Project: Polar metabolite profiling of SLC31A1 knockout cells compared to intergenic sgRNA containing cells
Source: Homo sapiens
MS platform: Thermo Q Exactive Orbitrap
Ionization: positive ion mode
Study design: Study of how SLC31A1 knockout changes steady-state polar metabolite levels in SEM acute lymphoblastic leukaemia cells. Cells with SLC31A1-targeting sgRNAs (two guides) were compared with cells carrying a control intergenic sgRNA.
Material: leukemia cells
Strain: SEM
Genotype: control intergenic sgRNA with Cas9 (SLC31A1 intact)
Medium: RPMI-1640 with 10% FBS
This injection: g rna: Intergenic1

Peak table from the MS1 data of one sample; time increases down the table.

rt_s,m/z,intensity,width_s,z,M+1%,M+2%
271,156.077,2.7e5,8,-,-,-
272,233.092,7.2e5,18,-,-,-
272,294.113,6.4e5,16,-,-,-
272,194.092,3.4e5,14,-,-,-
272,399.082,2.7e5,17,-,-,-
272,481.049,2.5e5,8,-,-,-
273,153.066,1.8e6,28,-,-,-
273,218.138,8.7e5,16,-,-,-
273,122.060,5.2e5,15,-,-,-
274,217.082,7.2e5,24,-,-,-
275,191.081,6.8e5,15,-,-,-
275,288.127,6.7e5,17,1,13,-
275,243.050,2.5e5,25,-,-,-
276,246.097,2.1e6,39,1,11,-
276,169.069,2.6e5,18,-,-,-
277,130.063,3.5e5,11,-,-,-
277,209.092,3.1e5,26,-,-,-
279,224.055,1.5e6,21,-,-,-
279,89.997,1.1e6,29,-,-,-
279,491.982,7.4e5,90,-,-,-
279,242.066,5.2e5,22,-,-,-
280,82.052,3.1e5,16,-,-,-
281,101.071,1.8e6,5,-,-,-
281,112.087,1.4e6,7,-,-,-
281,98.071,1.2e6,6,-,-,-
281,137.082,7.6e5,9,-,-,-
281,164.082,7.0e5,13,-,-,-
281,140.082,5.9e5,9,-,-,-
281,110.071,5.3e5,6,-,-,-
281,154.097,4.2e5,8,-,-,-
281,170.092,3.7e5,8,-,-,-
281,122.071,3.1e5,6,-,-,-
281,117.066,3.1e5,6,-,-,-
281,167.093,2.5e5,6,-,-,-
281,152.082,2.4e5,6,-,-,-
281,126.067,2.3e5,16,-,-,-
281,309.065,2.2e5,8,-,-,-
282,245.113,2.2e6,42,1,11,-
282,244.081,7.8e5,41,-,-,-
282,211.071,2.8e5,37,-,-,-
283,241.154,5.1e5,20,1,13,-
283,346.113,2.2e5,77,-,-,-
284,344.097,5.6e5,23,1,17,-
284,193.083,2.2e5,17,-,-,-
285,414.236,2.5e5,11,-,-,-
285,315.118,2.4e5,38,-,-,-
285,184.097,2.4e5,40,-,-,-
287,200.055,1.8e6,36,-,-,-
287,128.071,2.9e5,41,-,-,-
288,135.055,3.5e5,17,-,-,-
289,89.997,1.3e6,9,-,-,-
290,127.039,6.0e5,59,-,-,-
290,89.995,3.8e5,5,-,-,-
292,202.084,3.7e5,16,-,-,-
292,413.787,3.5e5,36,-,-,-
294,222.097,2.2e6,7,-,-,-
294,124.087,7.2e5,7,-,-,-
294,101.071,4.1e5,7,-,-,-
294,136.063,4.1e5,15,-,-,-
294,814.973,2.4e5,52,-,-,-
295,328.138,3.5e5,36,-,-,-
295,154.097,3.0e5,9,-,-,-
296,255.043,1.4e6,5,-,-,-
296,201.095,2.8e5,20,-,-,-
297,182.045,6.7e5,41,-,-,-
297,202.107,5.0e5,42,-,-,-
298,221.092,1.6e6,21,-,-,-
298,396.979,4.1e5,56,-,-,-
299,126.101,2.2e6,16,-,-,-
300,217.140,4.0e5,16,-,-,-
300,206.045,3.1e5,36,-,-,-
302,172.106,2.2e6,18,1,4,5
302,111.055,1.3e6,6,-,-,-
302,414.042,5.3e5,48,-,-,-
302,103.054,2.5e5,14,-,-,-
303,90.108,4.6e5,52,-,-,-
303,152.107,3.0e5,16,-,-,-
303,199.116,2.4e5,15,-,-,-
303,241.027,2.3e5,7,-,-,-
304,413.976,1.7e6,60,-,-,-
304,124.085,6.4e5,17,-,-,-
304,413.776,3.3e5,57,-,-,-
305,130.159,1.5e6,16,1,8,-
305,413.968,5.9e5,59,-,-,-
305,118.065,4.5e5,22,-,-,-
305,158.090,3.6e5,16,-,-,-
306,413.983,1.6e6,56,-,-,-
306,140.079,3.3e5,17,-,-,-
307,187.071,4.2e5,14,-,-,-
308,152.082,3.7e5,14,-,-,-
310,414.228,4.5e5,62,-,-,-
311,417.997,4.2e5,16,1,17,-
311,380.963,4.0e5,62,-,-,-
312,111.080,1.8e6,41,-,-,-
312,103.500,3.2e5,64,-,-,-
314,149.060,5.9e5,5,-,-,-
314,201.077,2.3e5,18,-,-,-
315,89.997,1.4e6,30,-,-,-
315,813.973,7.8e5,64,-,-,-
315,379.971,6.7e5,57,-,-,-
